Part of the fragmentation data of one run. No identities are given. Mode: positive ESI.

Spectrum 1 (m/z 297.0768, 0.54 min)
m/z 85.011 <232> 101.064 <367> 102.038 <346> 106.999 <6813> 108.003 <565> 108.993 <527> 113.005 <477> 115.057 <202> 116.070 <304> 131.017 <1051> 148.043 <4118> 149.045 <401> 150.059 <1739> 180.015 <10000> 181.017 <886> 182.010 <574> 182.033 <249> 280.062 <367>

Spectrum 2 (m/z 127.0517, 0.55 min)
m/z 84.082 <1166> 84.960 <6064> 99.003 <699> 109.041 <787> 109.103 <554> 110.011 <699> 110.029 <1371> 116.972 <1078> 118.035 <787> 127.050 <10000>

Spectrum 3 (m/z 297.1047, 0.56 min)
m/z 85.011 <226> 102.037 <1013> 103.043 <310> 104.035 <236> 106.998 <6950> 108.004 <428> 108.996 <241> 113.008 <241> 115.064 <428> 116.070 <221> 117.076 <256> 118.999 <374> 131.017 <2144> 133.012 <256> 148.022 <280> 148.043 <5153> 149.042 <339> 150.058 <1421> 180.016 <10000> 181.019 <1047> 182.010 <772> 184.020 <231> 190.994 <211> 251.091 <310> 280.066 <654>

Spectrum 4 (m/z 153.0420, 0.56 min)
m/z 110.035 <1428> 111.083 <302> 124.998 <302> 134.942 <223> 135.929 <341> 136.017 <1625> 137.013 <302> 138.032 <341> 153.042 <10000>

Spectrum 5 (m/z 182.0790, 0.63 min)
m/z 90.950 <533> 97.968 <2839> 107.000 <710> 109.064 <710> 113.963 <2130> 114.964 <740> 118.944 <799> 119.050 <2012> 120.061 <1272> 123.045 <4646> 126.057 <621> 134.960 <858> 135.947 <562> 136.077 <10000> 139.963 <1006> 140.969 <710> 141.960 <4319> 142.959 <1213> 147.048 <1124> 154.900 <473> 157.975 <769> 159.969 <5205> 163.152 <977> 163.938 <710> 165.054 <6035> 166.055 <651> 167.967 <533> 177.984 <1272>

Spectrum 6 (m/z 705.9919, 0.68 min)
m/z 82.069 <1055> 84.960 <850> 201.024 <850> 215.109 <681> 227.958 <681> 233.056 <714> 246.916 <1021> 274.935 <1088> 290.924 <714> 316.902 <748> 335.915 <748> 391.957 <748> 396.410 <816> 426.064 <748> 455.995 <850> 460.982 <681> 496.556 <1293> 535.929 <816> 580.554 <986> 582.022 <1293> 598.856 <1122> 602.034 <2415> 603.024 <1700> 643.849 <884> 644.000 <10000> 644.971 <1259> 671.010 <816> 677.369 <884>

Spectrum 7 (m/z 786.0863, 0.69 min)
m/z 163.051 <390> 165.066 <10000> 166.063 <1499> 168.038 <1909> 307.886 <718> 308.936 <616> 327.010 <370> 342.939 <493> 349.986 <370> 486.136 <472> 537.888 <452> 616.023 <924> 617.973 <616> 626.902 <575> 674.118 <329> 689.435 <431> 708.450 <390> 746.883 <329>

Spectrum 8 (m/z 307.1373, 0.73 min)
m/z 111.051 <897> 121.013 <532> 123.045 <812> 133.010 <560> 165.025 <588> 165.064 <10000> 172.976 <616> 183.009 <672> 198.927 <476> 207.057 <952> 209.097 <672> 216.994 <784> 226.000 <840> 228.201 <532> 240.118 <728> 279.061 <588> 285.017 <504> 305.158 <2661>

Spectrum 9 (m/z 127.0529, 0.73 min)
m/z 82.031 <477> 84.961 <4751> 86.964 <735> 99.046 <378> 102.969 <1411> 108.986 <676> 110.059 <517> 112.075 <417> 117.977 <676> 120.094 <656> 120.982 <557> 127.049 <10000>

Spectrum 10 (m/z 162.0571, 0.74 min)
m/z 77.008 <745> 87.028 <529> 115.022 <471> 116.053 <7783> 117.055 <627> 117.980 <432> 128.073 <1412> 162.060 <10000>

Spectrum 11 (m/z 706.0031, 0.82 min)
m/z 84.081 <939> 88.049 <1033> 89.073 <1314> 228.904 <1221> 250.027 <986> 281.013 <1362> 307.957 <986> 365.907 <986> 457.359 <939> 457.991 <1033> 458.941 <986> 479.781 <986> 522.074 <1832> 541.998 <939> 551.896 <1080> 556.938 <1033> 562.008 <1832> 602.025 <3286> 607.152 <1314> 622.022 <1174> 639.960 <939> 643.925 <1174> 644.009 <10000> 645.013 <1033> 648.777 <1690> 661.990 <939> 685.962 <986> 704.097 <1643>

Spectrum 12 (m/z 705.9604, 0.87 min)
m/z 183.032 <473> 212.919 <513> 227.965 <552> 230.059 <552> 295.096 <434> 310.940 <395> 352.938 <592> 371.959 <493> 393.947 <769> 437.990 <493> 465.411 <434> 503.257 <454> 524.801 <434> 526.521 <651> 551.357 <414> 568.918 <513> 573.935 <651> 582.016 <572> 602.017 <1203> 603.024 <690> 622.007 <769> 634.431 <434> 644.008 <10000> 645.007 <1697> 646.018 <434> 653.540 <986> 661.057 <612> 669.844 <414>

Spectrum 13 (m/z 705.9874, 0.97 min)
m/z 86.098 <960> 188.012 <762> 283.061 <795> 295.905 <695> 309.950 <960> 345.866 <762> 346.895 <927> 400.860 <927> 402.952 <828> 425.999 <762> 435.726 <994> 440.819 <662> 475.980 <960> 493.009 <861> 517.955 <729> 525.433 <662> 566.002 <662> 584.950 <629> 601.990 <960> 605.533 <960> 621.848 <927> 622.020 <861> 644.016 <10000> 645.014 <2615> 646.025 <828> 685.985 <894> 696.859 <729> 705.980 <4900>

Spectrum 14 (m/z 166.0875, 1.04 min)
m/z 84.048 <516> 84.959 <4126> 103.056 <673> 107.048 <493> 110.030 <650> 118.027 <785> 120.081 <10000> 121.084 <628> 124.094 <1233> 131.973 <381> 143.998 <1233> 149.058 <538> 153.968 <448> 166.086 <6167>

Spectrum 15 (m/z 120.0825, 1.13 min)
m/z 107.006 <633> 107.042 <570> 120.082 <10000>

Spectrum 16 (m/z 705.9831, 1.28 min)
m/z 84.913 <989> 163.023 <1318> 202.014 <687> 247.936 <934> 289.946 <632> 291.937 <577> 309.203 <632> 385.428 <989> 399.236 <577> 437.710 <604> 499.992 <714> 518.001 <1016> 537.953 <1016> 540.011 <632> 562.002 <989> 562.967 <632> 582.024 <906> 601.852 <989> 602.022 <2032> 622.030 <1456> 633.140 <824> 641.000 <632> 643.926 <1566> 644.008 <10000> 645.015 <1483> 645.063 <659> 685.955 <851> 705.978 <6372>

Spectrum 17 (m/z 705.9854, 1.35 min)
m/z 83.023 <876> 228.894 <603> 252.989 <712> 292.916 <712> 315.889 <603> 331.952 <493> 357.959 <986> 362.969 <685> 370.955 <630> 394.951 <657> 415.061 <493> 461.211 <603> 543.964 <630> 582.008 <603> 589.934 <521> 590.740 <657> 601.382 <685> 602.025 <3645> 621.992 <521> 638.762 <548> 639.036 <657> 644.011 <10000> 644.975 <575> 645.027 <1096> 677.994 <548> 685.960 <685> 686.002 <603> 705.980 <6357>

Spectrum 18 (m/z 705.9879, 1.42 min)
m/z 166.009 <760> 168.045 <1155> 218.093 <535> 229.918 <620> 251.960 <563> 258.098 <563> 286.863 <817> 413.981 <676> 433.395 <676> 453.770 <1042> 465.830 <620> 470.822 <676> 519.717 <845> 582.014 <591> 582.854 <648> 591.971 <563> 602.015 <1577> 604.036 <789> 604.193 <817> 644.011 <10000> 645.013 <1577> 645.309 <732> 667.966 <563> 685.987 <930> 688.953 <591> 703.580 <1042> 704.071 <789> 705.985 <6621>

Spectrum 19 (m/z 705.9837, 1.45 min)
m/z 88.113 <1080> 185.949 <617> 212.914 <864> 301.146 <1019> 315.861 <1019> 334.083 <648> 348.058 <1049> 349.979 <679> 382.817 <648> 420.927 <1080> 451.243 <525> 456.515 <679> 465.960 <771> 508.077 <803> 582.009 <895> 598.869 <741> 603.043 <617> 622.019 <1204> 644.009 <10000> 644.867 <617> 645.020 <2346> 647.066 <617> 648.616 <587> 649.695 <679> 657.991 <710> 683.000 <679> 692.142 <555> 705.976 <4043>

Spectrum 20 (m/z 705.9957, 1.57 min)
m/z 108.075 <1250> 299.157 <777> 323.214 <1216> 355.170 <980> 415.978 <811> 460.985 <574> 477.994 <946> 521.977 <743> 538.029 <1081> 542.285 <912> 557.146 <777> 582.009 <743> 582.997 <574> 583.025 <845> 594.734 <743> 602.022 <3682> 622.004 <574> 640.982 <743> 643.880 <777> 643.952 <1926> 644.011 <10000> 645.004 <1487> 666.695 <1655> 677.997 <608> 678.998 <1250> 686.975 <1014> 689.952 <574> 705.985 <7095>

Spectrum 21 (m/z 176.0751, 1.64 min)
m/z 119.053 <537> 130.069 <537> 131.001 <1373> 133.011 <627> 133.032 <2119> 148.997 <627> 151.933 <597> 151.979 <567> 152.952 <478> 158.001 <776> 158.971 <478> 165.008 <657> 176.074 <10000>

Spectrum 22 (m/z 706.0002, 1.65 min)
m/z 126.999 <620> 248.914 <465> 255.964 <594> 278.990 <491> 290.905 <491> 329.410 <723> 403.924 <491> 435.982 <569> 451.923 <620> 455.972 <646> 503.505 <465> 519.975 <517> 525.823 <439> 526.773 <698> 582.067 <594> 582.858 <698> 588.739 <543> 588.872 <620> 600.215 <439> 602.020 <1576> 603.025 <878> 623.037 <465> 625.962 <491> 637.966 <620> 640.995 <750> 643.912 <698> 644.011 <10000> 645.018 <2480>

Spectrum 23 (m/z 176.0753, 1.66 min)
m/z 87.043 <784> 100.986 <599> 115.024 <530> 119.047 <1106> 125.005 <714> 129.980 <461> 133.032 <1451> 140.994 <415> 152.038 <530> 153.948 <461> 158.003 <1245> 158.957 <622> 159.009 <507> 163.009 <898> 176.075 <10000>

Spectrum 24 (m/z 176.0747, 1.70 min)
m/z 84.961 <820> 89.061 <635> 93.073 <1058> 97.991 <767> 119.055 <979> 128.951 <741> 128.983 <503> 129.045 <609> 129.980 <503> 130.067 <714> 131.007 <741> 132.996 <529> 133.033 <450> 133.931 <847> 146.958 <1005> 149.014 <1270> 158.001 <1111> 167.026 <529> 176.072 <10000>

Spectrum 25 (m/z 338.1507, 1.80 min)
m/z 90.063 <571> 113.108 <2157> 146.082 <444> 150.038 <613> 167.001 <423> 168.052 <613> 169.042 <508> 172.097 <1289> 187.000 <634> 189.095 <529> 189.125 <5283> 190.998 <486> 193.083 <1416> 208.139 <550> 222.005 <486> 226.135 <1015> 271.076 <465> 271.104 <486> 296.130 <381> 298.953 <381> 311.144 <423> 319.971 <486> 335.367 <338> 338.150 <10000>

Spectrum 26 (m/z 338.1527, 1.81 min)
m/z 113.092 <848> 118.984 <923> 123.002 <524> 146.084 <2319> 147.086 <549> 150.038 <2269> 151.041 <499> 156.062 <723> 171.128 <798> 172.094 <648> 185.049 <474> 189.124 <10000> 191.035 <573> 193.079 <1097> 224.889 <499> 229.011 <723> 267.121 <623> 274.111 <573> 294.939 <474> 315.975 <474> 319.042 <823> 338.154 <9648>

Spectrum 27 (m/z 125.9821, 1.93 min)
m/z 84.960 <10000> 85.040 <532> 94.024 <672> 102.967 <1989> 115.966 <504>

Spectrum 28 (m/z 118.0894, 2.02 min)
m/z 117.959 <726> 118.089 <10000> 118.435 <505> 118.548 <1136>

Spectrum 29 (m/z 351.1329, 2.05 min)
m/z 81.066 <660> 91.052 <1301> 106.066 <3088> 118.062 <602> 120.082 <621> 128.973 <641> 133.060 <466> 147.977 <563> 148.077 <5205> 150.057 <505> 150.093 <2466> 158.057 <524> 176.071 <4116> 177.099 <524> 193.098 <10000> 194.104 <757> 195.112 <2078> 196.112 <893> 218.031 <446> 248.113 <1301> 251.142 <505> 264.096 <2407> 264.736 <796> 265.104 <505> 292.108 <524> 342.375 <796> 349.069 <505> 349.185 <990>

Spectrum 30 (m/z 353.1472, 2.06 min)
m/z 91.057 <1161> 95.065 <936> 106.064 <8970> 132.079 <1387> 133.060 <1259> 148.078 <9805> 150.092 <5518> 151.097 <2258> 165.105 <968> 176.071 <4419> 178.088 <4324> 193.099 <10000> 195.114 <9292> 196.113 <1129> 204.040 <903> 208.102 <774> 241.980 <806> 260.021 <774> 262.043 <968> 264.093 <1129> 265.103 <1290> 291.163 <806> 292.094 <3193> 293.099 <839> 303.945 <871> 335.293 <839> 337.163 <1387> 351.147 <1000>

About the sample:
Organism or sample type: Homo sapiens
Acquired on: maXis impact HD
Material: stool (fecal swab)
Method: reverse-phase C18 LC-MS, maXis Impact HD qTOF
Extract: 90% ethanol-water
Study: American Gut Phase 1 - Metabolomics
Accession: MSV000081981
